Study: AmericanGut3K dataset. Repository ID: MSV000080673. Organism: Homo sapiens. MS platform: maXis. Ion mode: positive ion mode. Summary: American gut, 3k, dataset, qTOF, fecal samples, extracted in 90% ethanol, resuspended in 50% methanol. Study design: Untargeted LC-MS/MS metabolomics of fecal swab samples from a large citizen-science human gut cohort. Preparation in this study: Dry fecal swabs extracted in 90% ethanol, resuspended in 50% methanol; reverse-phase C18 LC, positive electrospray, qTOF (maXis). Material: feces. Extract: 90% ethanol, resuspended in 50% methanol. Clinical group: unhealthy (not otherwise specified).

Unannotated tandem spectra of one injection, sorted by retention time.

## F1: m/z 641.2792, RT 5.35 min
(641.283, 100); (639.295, 52); (199.149, 15); (582.262, 11); (200.151, 10); (357.143, 9); (521.259, 8); (145.105, 7); (627.561, 7); (639.611, 6); (143.087, 6); (523.310, 6); (581.256, 6); (609.237, 6); (177.056, 5); (290.009, 5); (401.192, 5); (296.198, 5); (374.741, 5); (459.234, 5); (343.139, 5); (308.084, 4); (323.261, 4); (344.134, 4); (358.170, 4); (452.111, 4); (262.986, 4); (582.222, 4)

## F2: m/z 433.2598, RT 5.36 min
(433.254, 100); (405.156, 26); (369.139, 24); (387.147, 19); (351.130, 14); (428.187, 12); (423.176, 10); (258.998, 9); (392.176, 9); (319.047, 8); (269.132, 8); (159.013, 8); (137.078, 7); (159.118, 7); (412.130, 7); (406.164, 7); (193.154, 6); (302.147, 6); (79.054, 6); (224.985, 6); (416.220, 6); (349.205, 6); (388.034, 6); (129.099, 5); (383.204, 5); (398.305, 5); (223.977, 5); (315.091, 5)

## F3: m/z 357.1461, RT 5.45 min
(357.148, 100); (333.205, 12); (337.221, 9); (148.000, 9); (84.091, 8); (123.018, 7); (339.231, 5); (355.228, 5); (185.030, 5); (297.180, 5); (137.063, 4); (135.113, 4); (175.148, 4); (322.195, 4); (324.242, 4); (332.301, 4); (249.865, 4); (312.985, 3)

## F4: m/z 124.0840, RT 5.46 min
(124.086, 100); (100.226, 10); (84.048, 8)

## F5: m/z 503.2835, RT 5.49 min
(503.282, 100); (440.151, 7); (458.159, 6); (137.062, 5); (247.166, 5); (381.977, 5); (133.103, 5); (437.174, 4); (261.220, 4); (277.005, 4); (427.241, 4); (459.138, 4); (355.071, 4); (438.206, 4); (367.211, 4); (381.103, 4); (164.156, 3); (204.005, 3); (371.154, 3); (441.129, 3); (455.135, 3); (187.148, 3); (383.157, 3); (447.355, 3); (359.176, 3); (436.136, 3); (471.193, 3); (460.103, 3)

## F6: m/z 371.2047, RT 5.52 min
(371.202, 100); (139.005, 5); (133.103, 5); (311.968, 4); (279.968, 4); (360.010, 4); (175.044, 4); (239.175, 4); (233.155, 4); (138.987, 4); (211.146, 4); (236.938, 4); (331.952, 4); (355.256, 4); (329.205, 4); (328.046, 3); (269.943, 3); (249.128, 3); (289.109, 3); (319.254, 3); (109.101, 3); (265.210, 3); (324.200, 3); (369.293, 3); (269.142, 3); (325.200, 3); (228.988, 3)

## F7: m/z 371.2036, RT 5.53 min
(371.205, 100); (190.176, 6); (347.208, 5); (345.218, 5); (287.283, 5); (89.064, 4); (137.132, 3); (325.855, 3); (181.102, 3); (153.134, 3); (171.011, 3); (206.160, 3); (142.080, 3); (77.005, 3); (246.929, 3); (283.243, 3); (310.276, 3); (285.186, 2); (319.264, 2); (216.924, 2); (369.256, 2); (135.119, 2); (212.915, 2); (338.738, 2); (183.085, 2)

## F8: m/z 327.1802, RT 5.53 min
(327.181, 100); (105.075, 7); (117.033, 7); (135.109, 6); (155.105, 6); (123.042, 6); (285.115, 6); (85.037, 5); (133.103, 5); (171.101, 5); (243.899, 5); (189.128, 5); (227.183, 5); (253.200, 5); (325.158, 5); (182.057, 4); (325.191, 4); (91.053, 4)

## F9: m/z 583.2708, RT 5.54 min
(583.273, 100); (463.240, 24); (581.290, 23); (523.256, 21); (524.256, 14); (209.078, 14); (271.127, 13); (521.258, 12); (464.255, 11); (502.176, 11); (571.169, 10); (343.193, 9); (581.223, 9); (85.024, 9); (269.210, 9); (151.014, 9); (173.125, 8); (561.675, 8); (121.101, 8); (178.129, 8); (522.810, 8); (132.090, 7); (202.167, 7); (287.138, 7); (189.168, 7); (402.209, 7); (129.101, 7); (218.200, 7)

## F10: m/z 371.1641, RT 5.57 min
(371.165, 100); (328.196, 18); (309.177, 13); (173.018, 12); (348.987, 10); (177.108, 9); (84.081, 9); (369.338, 9); (324.222, 9); (356.067, 9); (350.741, 8); (369.202, 8); (229.912, 8); (265.219, 7); (310.220, 7); (324.290, 7); (83.087, 7); (109.103, 7); (281.143, 6); (327.207, 6); (351.125, 6); (369.272, 5)

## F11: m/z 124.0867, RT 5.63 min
(124.086, 100); (90.951, 9)

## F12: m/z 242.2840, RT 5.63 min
(242.286, 100); (189.171, 10); (211.134, 10); (123.114, 9); (85.102, 8); (226.186, 8); (149.134, 7); (208.180, 7); (99.118, 7); (179.186, 6); (147.120, 5); (158.951, 5)

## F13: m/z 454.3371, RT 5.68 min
(199.170, 100); (200.173, 20); (437.309, 19); (454.338, 8); (438.317, 5); (133.085, 2); (177.111, 2); (452.231, 2); (155.100, 2); (89.063, 1); (402.042, 1); (408.180, 1); (387.148, 1); (452.770, 1); (81.069, 1); (201.174, 1); (221.137, 1)

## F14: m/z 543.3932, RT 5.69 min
(199.170, 100); (525.365, 21); (200.174, 15); (543.392, 10); (133.086, 6); (526.367, 5); (89.060, 3); (201.174, 1); (177.117, 1); (527.372, 1)

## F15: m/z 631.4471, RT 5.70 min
(199.170, 100); (631.448, 18); (613.417, 15); (200.173, 11); (614.423, 6); (89.061, 4); (133.086, 4); (463.252, 2); (177.115, 1)

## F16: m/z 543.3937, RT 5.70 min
(199.169, 100); (525.363, 23); (200.174, 14); (543.392, 6); (89.059, 5); (133.087, 4); (526.368, 3); (331.252, 2); (155.143, 1); (525.305, 1); (177.110, 1)

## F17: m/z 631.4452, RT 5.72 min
(199.170, 100); (631.443, 21); (613.418, 15); (200.173, 8); (614.420, 8); (133.085, 7); (89.060, 4); (628.834, 3); (402.128, 3); (462.276, 2); (615.420, 2); (134.094, 2); (629.358, 2); (573.833, 2); (221.128, 2); (401.054, 2); (155.146, 1); (265.156, 1); (266.131, 1); (315.116, 1); (244.204, 1); (257.185, 1); (628.408, 1); (191.092, 1); (199.222, 1); (519.537, 1); (90.061, 1); (371.156, 1)

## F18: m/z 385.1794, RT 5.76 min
(385.176, 100); (309.207, 9); (383.208, 9); (221.047, 8); (256.195, 8); (98.982, 7); (289.207, 7); (99.990, 7); (203.175, 6); (356.208, 6); (383.281, 6); (322.907, 5)

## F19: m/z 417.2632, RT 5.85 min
(417.259, 100); (177.165, 16); (85.064, 11); (217.191, 11); (165.166, 11); (379.161, 11); (161.066, 9); (364.255, 9); (162.994, 8); (315.129, 8); (163.152, 8); (401.325, 7); (109.100, 7); (175.152, 7); (358.221, 7); (415.252, 7); (265.107, 7); (317.237, 7); (150.091, 6); (222.114, 6); (415.160, 6); (282.966, 6); (260.006, 5); (305.888, 5)

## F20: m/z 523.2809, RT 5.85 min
(523.286, 100); (521.273, 39); (465.251, 28); (411.162, 27); (343.224, 26); (403.241, 26); (95.089, 21); (235.138, 19); (283.207, 17); (405.215, 17); (345.206, 16); (464.279, 16); (124.082, 15); (161.130, 15); (264.213, 15); (498.997, 15); (466.244, 14); (133.099, 14); (485.136, 14); (337.902, 13); (139.073, 13); (467.323, 12); (210.114, 12); (311.295, 12); (471.178, 12); (183.013, 11); (325.230, 11); (463.252, 11)

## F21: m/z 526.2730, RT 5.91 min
(526.272, 100); (405.227, 58); (465.252, 49); (203.185, 41); (345.204, 34); (119.085, 27); (524.287, 24); (523.291, 21); (109.100, 12); (133.100, 12); (285.185, 12); (466.255, 10); (511.378, 10); (448.315, 8); (147.115, 8); (166.022, 7); (219.219, 7); (324.232, 7); (175.149, 6); (463.262, 6); (204.185, 6); (316.139, 6); (427.233, 6); (85.098, 5); (95.084, 5); (116.861, 5); (218.159, 5); (339.289, 5)

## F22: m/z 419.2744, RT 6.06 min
(419.277, 100); (85.101, 9); (359.270, 9); (255.036, 9); (301.219, 8); (133.962, 7); (149.134, 7); (352.204, 7); (109.101, 6); (383.316, 6); (205.124, 5); (253.057, 5); (319.234, 5); (417.264, 5); (416.252, 5); (99.075, 4); (179.037, 4); (283.226, 4); (282.127, 4)

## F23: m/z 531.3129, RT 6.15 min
(531.316, 100); (385.181, 17); (88.999, 6); (117.068, 5); (235.967, 5); (409.303, 4); (296.017, 4); (210.120, 4); (515.358, 4); (89.064, 4); (142.943, 4); (149.021, 4); (193.158, 4); (174.139, 3); (229.196, 3); (339.256, 3); (386.184, 3); (463.181, 3); (431.175, 3); (455.314, 3); (463.408, 3); (227.200, 3); (414.051, 3); (529.325, 3); (176.976, 3); (335.245, 3); (465.283, 3); (471.264, 3)

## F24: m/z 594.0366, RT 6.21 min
(592.372, 100); (188.107, 78); (133.084, 73); (177.110, 72); (85.101, 64); (146.094, 64); (121.065, 56); (243.112, 48); (232.130, 43); (276.153, 42); (117.087, 41); (199.096, 40); (407.209, 40); (592.042, 39); (584.377, 39); (155.100, 37); (451.220, 37); (548.359, 36); (144.077, 34); (347.162, 34); (178.120, 32); (311.700, 31); (440.814, 31); (89.060, 30); (213.906, 30); (91.076, 29); (254.144, 29); (77.061, 28)

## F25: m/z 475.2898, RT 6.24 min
(475.290, 100); (227.201, 56); (228.206, 16); (133.085, 11); (183.172, 11); (95.084, 6); (464.304, 6); (473.311, 6); (377.219, 4); (82.942, 4); (227.279, 4); (431.157, 3); (210.120, 3); (444.377, 3); (98.073, 3); (378.200, 3); (121.069, 3); (285.137, 3); (177.110, 3); (188.097, 3); (450.283, 3); (90.063, 3); (97.097, 3); (390.262, 3); (147.123, 2); (399.270, 2); (178.179, 2); (465.303, 2)

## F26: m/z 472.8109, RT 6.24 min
(227.200, 100); (228.205, 15); (133.087, 9); (183.173, 7); (89.060, 5); (188.101, 3); (233.220, 3); (299.261, 3); (464.293, 3); (87.042, 2); (155.092, 2); (351.254, 2); (210.113, 2); (300.777, 2); (343.133, 2); (143.082, 2); (177.110, 2); (214.095, 2); (374.209, 2); (301.697, 2); (166.091, 2); (362.802, 2); (309.249, 2); (101.071, 2); (104.041, 2); (131.087, 2); (279.180, 2); (174.076, 2)

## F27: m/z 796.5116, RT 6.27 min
(796.512, 100); (227.200, 3); (228.202, 3); (595.331, 3); (792.563, 2); (793.564, 2)

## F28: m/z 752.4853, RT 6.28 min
(752.485, 100); (551.301, 4); (227.200, 3); (749.537, 1); (228.205, 1)

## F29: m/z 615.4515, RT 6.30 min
(227.201, 100); (615.451, 17); (228.204, 15); (597.421, 13); (133.086, 4); (598.426, 4); (89.060, 4); (229.209, 2); (177.113, 2); (419.226, 1); (599.425, 1)

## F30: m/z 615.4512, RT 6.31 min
(227.201, 100); (615.451, 23); (597.421, 20); (228.204, 15); (598.425, 6); (89.060, 4); (133.086, 4); (177.112, 3); (229.206, 2); (221.138, 1); (599.428, 1); (359.282, 1)

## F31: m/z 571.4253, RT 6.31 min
(227.201, 100); (553.396, 16); (228.204, 15); (571.426, 10); (554.398, 5); (89.060, 4); (133.086, 4); (229.208, 2); (177.112, 1); (555.403, 1); (375.200, 1)

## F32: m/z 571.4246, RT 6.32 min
(227.201, 100); (553.396, 17); (228.205, 16); (571.424, 11); (554.399, 6); (133.087, 4); (89.060, 4); (177.112, 2); (229.210, 1)

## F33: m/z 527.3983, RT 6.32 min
(227.201, 100); (509.369, 16); (228.205, 16); (527.399, 5); (510.371, 5); (133.086, 3); (89.060, 2); (229.206, 1); (177.115, 1)

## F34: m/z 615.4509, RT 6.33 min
(227.201, 100); (228.204, 18); (615.453, 14); (597.421, 13); (598.423, 5); (133.087, 5); (89.060, 4); (177.114, 2); (229.205, 1); (419.229, 1); (359.279, 1); (221.138, 1)

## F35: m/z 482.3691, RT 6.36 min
(227.202, 100); (465.341, 18); (228.204, 15); (482.370, 10); (466.344, 5); (89.059, 3); (133.086, 2); (229.206, 1)

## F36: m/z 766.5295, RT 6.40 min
(766.537, 100); (247.203, 19); (175.096, 18); (89.059, 17); (133.089, 17); (749.503, 13); (147.078, 12); (632.222, 12); (763.504, 11); (235.119, 11); (141.988, 9); (464.262, 9); (750.531, 9); (377.027, 9); (730.092, 9); (405.185, 9); (230.116, 9); (281.225, 9); (439.287, 9); (283.197, 8); (337.269, 8); (469.272, 8); (243.123, 8); (245.184, 8); (723.011, 8); (649.357, 7); (104.042, 7); (165.093, 7)

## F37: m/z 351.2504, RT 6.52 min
(351.252, 100); (349.178, 12); (331.308, 9); (241.148, 5); (156.969, 5); (121.067, 5); (113.079, 4); (157.099, 4); (303.860, 4); (197.128, 3); (291.096, 3); (349.266, 3); (85.099, 3); (291.137, 3); (331.104, 3); (333.199, 3); (230.145, 2); (307.158, 2); (139.135, 2)

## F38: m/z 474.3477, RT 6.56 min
(474.348, 100); (175.130, 87); (117.090, 57); (95.082, 54); (472.242, 54); (176.132, 52); (338.355, 52); (171.082, 46); (293.223, 44); (303.158, 38); (233.220, 36); (247.237, 36); (307.111, 36); (347.164, 36); (355.238, 36); (466.239, 36); (468.249, 36); (259.213, 35); (419.243, 33); (440.251, 33); (147.118, 32); (251.095, 29); (363.179, 29); (447.772, 29); (145.016, 27); (325.273, 27)

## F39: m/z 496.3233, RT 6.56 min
(186.125, 100); (435.275, 65); (101.097, 64); (269.991, 45); (168.041, 41); (190.088, 41); (221.788, 40); (393.147, 38); (375.262, 36); (258.241, 35); (399.249, 35); (477.232, 35); (175.129, 33); (310.291, 32); (431.213, 32); (452.355, 32); (140.076, 31); (153.003, 31); (349.189, 28); (363.167, 28); (152.155, 27); (315.212, 27); (229.041, 26); (164.921, 24); (493.336, 24); (82.074, 23); (235.876, 23); (301.253, 23)

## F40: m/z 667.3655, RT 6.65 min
(667.369, 100); (665.390, 27); (607.342, 20); (321.242, 20); (367.267, 18); (664.428, 15); (227.201, 14); (547.312, 13); (664.478, 13); (548.333, 12); (663.424, 12); (665.481, 11); (199.169, 11); (487.311, 11); (201.162, 10); (325.259, 9); (123.114, 9); (179.096, 9); (549.318, 8); (371.165, 8); (89.061, 7); (343.227, 7); (405.192, 7); (633.127, 7); (261.786, 7); (641.461, 7); (368.267, 6); (111.113, 6)

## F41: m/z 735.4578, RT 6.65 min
(735.449, 100); (177.111, 8); (228.196, 8); (437.196, 8); (686.106, 8); (435.354, 7); (142.952, 7); (304.139, 7); (733.465, 7); (557.305, 7); (617.325, 7); (439.199, 6); (677.349, 6); (356.266, 6); (243.157, 6); (363.288, 6); (321.256, 6); (110.107, 6); (447.254, 5); (415.287, 5); (433.158, 5); (321.230, 5); (329.281, 5); (344.238, 5); (475.289, 5); (397.240, 5); (307.265, 4); (441.193, 4)

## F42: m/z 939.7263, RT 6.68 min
(343.223, 100); (641.473, 35); (344.227, 12); (642.467, 11); (937.479, 10); (345.225, 5); (321.240, 4); (643.470, 3); (340.815, 2); (343.125, 2); (637.478, 2); (348.290, 2); (147.124, 2); (321.198, 2); (183.119, 2); (841.496, 2); (344.403, 2); (641.179, 2); (641.279, 2); (642.417, 2); (577.355, 2); (196.098, 2); (577.328, 2); (159.112, 1); (254.085, 1); (197.153, 1); (343.968, 1); (641.345, 1)

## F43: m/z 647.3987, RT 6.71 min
(647.397, 100); (644.460, 3); (645.407, 3); (227.198, 2); (644.019, 2); (252.161, 2); (536.102, 2); (229.197, 2); (585.361, 2); (371.196, 2); (189.172, 1); (339.244, 1); (584.404, 1); (339.294, 1); (240.119, 1); (344.264, 1); (644.834, 1); (277.093, 1); (131.085, 1); (231.139, 1); (525.371, 1); (645.327, 1); (601.870, 1); (453.203, 1); (105.068, 1); (133.100, 1); (137.130, 1); (330.241, 1)

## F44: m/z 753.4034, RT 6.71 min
(753.408, 100); (749.463, 47); (750.467, 32); (751.420, 24); (751.492, 16); (750.410, 11); (693.391, 11); (694.390, 9); (513.316, 9); (633.362, 9); (325.281, 7); (83.090, 6); (454.318, 5); (391.738, 5); (158.948, 5); (322.239, 5); (215.004, 5); (712.484, 5); (635.365, 4); (157.127, 4); (709.503, 4); (133.082, 4); (631.384, 4); (95.083, 4); (475.379, 4); (175.152, 4); (177.105, 4); (321.318, 4)

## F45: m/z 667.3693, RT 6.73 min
(667.367, 100); (665.392, 47); (325.274, 30); (547.315, 19); (607.341, 18); (664.486, 17); (665.450, 15); (307.257, 14); (548.326, 14); (605.367, 12); (663.469, 11); (147.112, 10); (487.322, 10); (545.351, 10); (374.248, 10); (454.757, 10); (608.348, 10); (179.182, 9); (230.116, 9); (326.280, 9); (663.422, 9); (105.072, 9); (255.196, 9); (367.258, 9); (199.130, 8); (475.176, 8); (141.128, 8); (199.168, 8)

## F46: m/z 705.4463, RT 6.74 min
(705.440, 100); (703.521, 5); (702.488, 4); (227.197, 4); (196.986, 4); (702.560, 4); (228.205, 4); (86.096, 3); (183.212, 3); (284.246, 3); (524.148, 3); (554.659, 3); (463.221, 3); (135.116, 3); (159.118, 3); (213.162, 3); (648.417, 3); (165.123, 2); (203.176, 2); (265.163, 2); (443.009, 2); (603.362, 2); (137.093, 2); (606.869, 2); (702.397, 2); (314.964, 2); (505.240, 2); (536.535, 2)

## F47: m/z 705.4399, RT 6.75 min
(705.439, 100); (164.834, 7); (702.494, 7); (411.350, 7); (336.252, 6); (177.115, 6); (528.845, 6); (702.533, 6); (244.130, 6); (670.212, 6); (266.175, 5); (666.152, 5); (685.738, 5); (86.092, 5); (168.106, 5); (183.113, 5); (143.109, 5); (601.159, 5); (519.258, 4); (184.076, 4); (199.070, 4); (331.250, 4); (468.979, 4); (659.835, 4); (165.130, 4); (228.205, 4); (479.238, 4); (683.409, 4)

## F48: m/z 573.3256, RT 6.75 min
(573.322, 100); (89.061, 17); (570.460, 15); (553.441, 13); (501.304, 12); (255.230, 11); (256.238, 10); (571.462, 10); (161.133, 9); (408.310, 9); (497.387, 9); (570.327, 8); (259.261, 8); (276.072, 7); (363.986, 7); (570.864, 7); (177.115, 6); (296.142, 6); (319.240, 6); (571.418, 6); (243.033, 6); (400.235, 6); (503.305, 6); (331.269, 6); (407.460, 6); (527.283, 6); (533.332, 6); (95.073, 6)

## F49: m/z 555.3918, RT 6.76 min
(227.200, 100); (228.208, 14); (255.236, 5); (509.362, 5); (359.288, 4); (180.106, 4); (133.089, 4); (553.409, 4); (334.179, 4); (205.105, 3); (392.217, 3); (100.104, 3); (510.392, 3); (552.301, 3); (311.293, 3); (453.985, 3); (478.729, 3); (553.444, 3); (493.282, 3); (223.178, 3); (316.695, 3); (544.358, 2); (131.086, 2); (538.362, 2); (553.356, 2); (111.120, 2); (175.149, 2); (298.293, 2)

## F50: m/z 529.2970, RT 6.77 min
(529.296, 100); (256.238, 18); (255.236, 16); (525.851, 13); (509.412, 12); (526.349, 9); (227.201, 8); (526.315, 8); (510.405, 7); (385.334, 6); (134.091, 6); (177.116, 6); (527.438, 5); (327.199, 5); (337.271, 5); (373.213, 5); (127.113, 5); (445.366, 5); (526.826, 4); (147.116, 4); (422.232, 4); (481.349, 4); (522.328, 4); (527.173, 4); (283.176, 4); (388.206, 4); (452.342, 4); (458.343, 4)

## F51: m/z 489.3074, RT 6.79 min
(487.360, 100); (489.306, 99); (255.232, 51); (227.206, 16); (487.202, 11); (177.117, 10); (486.288, 7); (347.223, 7); (233.227, 6); (209.183, 6); (244.166, 6); (256.238, 6); (287.247, 5); (315.196, 5); (374.175, 5); (283.111, 5); (144.080, 5); (361.994, 5); (413.284, 5); (469.292, 5); (147.012, 4); (296.195, 4); (89.060, 4); (391.254, 4); (410.299, 4); (251.235, 4); (451.234, 4); (253.124, 4)
